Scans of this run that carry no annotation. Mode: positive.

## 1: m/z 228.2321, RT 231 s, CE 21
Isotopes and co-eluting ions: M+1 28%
228.2321(100)
210.0480(5)
97.0701(5)
124.8592(5)
125.8793(5)

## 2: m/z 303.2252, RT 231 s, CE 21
102.1278(100)
203.0855(46)
253.8722(41)
167.8548(37)
69.0203(36)
142.0830(36)
145.0507(33)
269.7895(33)
136.0255(31)

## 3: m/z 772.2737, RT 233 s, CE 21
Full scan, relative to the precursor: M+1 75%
772.2781(100)
527.4316(52)
373.3640(43)
112.9151(42)
581.6812(42)
83.9991(41)

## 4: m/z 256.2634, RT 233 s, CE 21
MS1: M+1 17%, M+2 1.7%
256.2632(100)
194.0092(2)

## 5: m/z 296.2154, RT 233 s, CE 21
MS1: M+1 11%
296.2152(100)
207.1856(36)
125.1072(23)
281.0516(20)
68.8956(7)
143.1262(6)
290.0586(6)
57.0765(6)
105.1341(6)
50.9925(6)

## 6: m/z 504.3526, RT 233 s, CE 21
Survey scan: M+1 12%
102.1277(100)
154.8824(32)
160.1671(31)
207.0712(28)
179.8516(27)
371.3977(25)
359.7649(25)
267.9335(24)
250.7812(24)
405.2519(23)

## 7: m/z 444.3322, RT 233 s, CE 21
203.0852(100)
444.3324(38)
359.0277(21)
341.0180(21)
429.0889(20)
133.1147(17)
75.1079(17)
334.4134(16)
102.9501(16)
265.9356(16)

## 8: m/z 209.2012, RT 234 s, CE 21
209.2011(100)
149.0233(2)
190.2370(2)
146.8434(2)
135.1166(2)
191.1797(2)
159.0710(2)
134.8209(2)

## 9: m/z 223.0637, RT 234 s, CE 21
223.0637(100)
207.0327(10)
149.0233(5)
78.0275(4)
67.0245(3)
184.1593(3)
79.8948(3)

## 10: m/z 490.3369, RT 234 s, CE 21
88.1122(100)
362.4187(69)
159.8104(68)
333.7866(64)
334.7284(62)
270.7950(61)
333.0041(58)

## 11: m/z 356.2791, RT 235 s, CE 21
227.1276(100)
356.2830(73)
203.8083(53)

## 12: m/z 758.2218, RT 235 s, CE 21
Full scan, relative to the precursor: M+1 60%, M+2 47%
758.2214(100)
299.0617(28)
359.0285(16)
281.0509(13)
429.0886(12)
355.0706(10)
503.1089(10)
415.0368(9)
225.0430(8)
149.0449(7)

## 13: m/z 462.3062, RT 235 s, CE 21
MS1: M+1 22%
203.0852(100)
60.0809(42)
106.4462(16)
257.6006(15)
53.1248(15)
241.3585(14)
241.5385(14)
310.6077(14)
114.7411(14)
74.4401(14)

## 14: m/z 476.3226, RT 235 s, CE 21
74.0965(100)
334.0632(63)
102.0706(60)
343.9756(58)
303.1909(57)
99.9072(55)
73.9072(52)
287.0116(52)
110.1469(51)

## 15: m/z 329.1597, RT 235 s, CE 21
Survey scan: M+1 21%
129.0183(100)
185.0810(51)
74.8962(48)
221.8494(44)

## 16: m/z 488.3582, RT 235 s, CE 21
488.3590(100)
237.9038(44)
158.9434(38)
462.6614(37)
322.9247(36)
118.0913(34)
93.0963(33)

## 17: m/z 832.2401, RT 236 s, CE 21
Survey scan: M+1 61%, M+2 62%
832.2408(100)
355.0701(54)
299.0611(25)
221.0849(16)
281.0517(15)
239.0944(9)
429.0891(8)
359.0276(8)
415.0401(6)
304.7468(6)

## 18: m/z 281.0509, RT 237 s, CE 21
281.0510(100)
82.9450(12)
263.2365(11)
173.8022(11)
152.0424(10)
84.0935(9)
182.9703(9)

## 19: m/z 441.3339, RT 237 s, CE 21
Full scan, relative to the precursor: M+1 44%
441.3336(100)
202.0897(8)
346.2358(6)
357.7538(6)
55.0862(6)
320.6662(6)
104.0773(6)
343.2752(6)
55.9218(5)

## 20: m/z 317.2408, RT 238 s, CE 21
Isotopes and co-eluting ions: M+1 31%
102.1278(100)
102.9609(27)
172.7929(25)
146.8626(24)
146.1622(23)
130.1196(23)

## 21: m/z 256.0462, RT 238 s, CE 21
256.0458(100)
194.0092(52)

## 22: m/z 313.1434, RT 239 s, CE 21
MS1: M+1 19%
203.0850(100)
299.0616(99)
281.0513(47)
204.8456(18)
94.9840(18)
214.7993(18)

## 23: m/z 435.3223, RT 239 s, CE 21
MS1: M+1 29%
203.0855(100)
98.9841(22)
267.9377(19)
78.0411(18)
150.0974(18)
301.0411(17)
220.1647(16)

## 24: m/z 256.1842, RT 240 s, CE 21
256.1843(100)
194.0093(12)
88.0757(4)

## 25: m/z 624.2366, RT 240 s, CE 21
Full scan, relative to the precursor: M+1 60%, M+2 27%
624.2353(100)
295.1035(74)
225.0424(69)
239.0953(50)
236.1587(44)
221.0842(43)
149.0450(42)
200.8402(35)
369.1252(35)

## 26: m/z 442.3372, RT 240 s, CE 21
442.3382(100)
163.1911(29)
263.0575(29)
105.1128(28)
419.9240(26)

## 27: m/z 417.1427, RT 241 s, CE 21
291.0021(100)
417.1422(52)
276.9862(33)
80.9479(21)
228.8422(19)
348.2090(18)
102.0834(18)
54.8912(17)
104.0484(16)
252.8420(16)

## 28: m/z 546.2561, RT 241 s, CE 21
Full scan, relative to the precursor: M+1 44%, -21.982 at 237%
546.2550(100)
207.9979(10)
400.7425(9)
132.8961(9)
88.9322(7)
110.0489(7)

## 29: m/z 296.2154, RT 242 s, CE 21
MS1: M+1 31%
296.2155(100)
207.1855(52)
125.1072(22)
281.0515(17)
90.9767(9)
110.0772(5)
167.8745(5)
95.0278(4)

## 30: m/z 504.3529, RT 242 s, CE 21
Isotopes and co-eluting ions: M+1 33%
102.1276(100)
203.0850(95)
363.2807(40)
190.8016(18)
125.0897(16)
302.9468(16)
64.9294(16)
299.7838(15)

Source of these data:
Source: Homo sapiens; human cytomegalovirus
MS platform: Thermo Orbitrap Exploris 240
Study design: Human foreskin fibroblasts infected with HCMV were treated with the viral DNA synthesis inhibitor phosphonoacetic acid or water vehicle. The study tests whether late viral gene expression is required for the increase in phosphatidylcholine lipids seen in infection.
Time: 72 hours post infection
Material: cultured primary fibroblast cells
Strain: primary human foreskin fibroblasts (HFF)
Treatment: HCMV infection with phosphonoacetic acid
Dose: 100 ug/mL
Method: positive mode, reversed phase C18
Data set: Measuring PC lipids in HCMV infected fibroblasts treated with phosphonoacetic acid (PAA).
